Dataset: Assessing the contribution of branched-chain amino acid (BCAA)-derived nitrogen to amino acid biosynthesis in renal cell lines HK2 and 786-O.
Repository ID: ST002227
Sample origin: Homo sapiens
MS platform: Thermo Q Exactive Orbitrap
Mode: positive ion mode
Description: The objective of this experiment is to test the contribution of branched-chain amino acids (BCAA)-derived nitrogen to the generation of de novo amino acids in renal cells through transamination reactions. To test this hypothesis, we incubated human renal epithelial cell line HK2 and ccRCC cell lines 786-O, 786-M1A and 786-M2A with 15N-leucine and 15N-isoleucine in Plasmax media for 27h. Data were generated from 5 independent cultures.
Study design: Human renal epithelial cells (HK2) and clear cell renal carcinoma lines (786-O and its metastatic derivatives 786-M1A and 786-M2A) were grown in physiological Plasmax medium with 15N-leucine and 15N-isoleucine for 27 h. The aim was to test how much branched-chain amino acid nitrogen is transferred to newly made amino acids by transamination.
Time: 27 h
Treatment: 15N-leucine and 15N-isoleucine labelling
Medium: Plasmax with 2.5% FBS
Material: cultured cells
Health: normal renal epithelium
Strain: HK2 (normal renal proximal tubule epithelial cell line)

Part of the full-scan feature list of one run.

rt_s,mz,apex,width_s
437,284.003,2.7e5,4
437,174.033,2.5e5,10
437,116.083,1.0e5,13
439,122.081,3.9e5,32
439,158.081,2.3e5,95
440,100.112,1.1e6,9
440,98.984,6.0e5,8
441,82.944,1.0e5,10
443,262.143,3.2e5,24
443,313.174,3.1e5,124
443,142.122,2.2e5,119
443,160.133,2.1e5,27
443,277.198,1.7e5,8
444,123.055,4.0e5,118
444,172.096,3.6e5,122
444,97.039,1.7e5,22
445,162.149,2.2e5,11
445,132.065,2.1e5,18
446,138.066,1.8e5,60
446,207.158,1.7e5,8
446,162.068,1.6e5,9
446,250.987,1.6e5,55
446,162.154,1.5e5,9
446,556.439,1.3e5,5
448,102.127,4.3e5,77
448,156.138,3.9e5,124
448,538.161,1.7e5,10
449,177.054,2.5e5,117
449,128.107,1.5e5,93
449,155.117,1.2e5,10
450,144.101,7.2e5,10
450,98.984,6.6e5,8
450,223.096,1.7e5,80
450,107.070,1.6e5,82
450,270.180,1.2e5,6
452,161.092,9.6e4,8
453,344.033,2.7e5,112
453,204.122,2.3e5,8
453,327.157,1.9e5,32
453,380.335,1.7e5,123
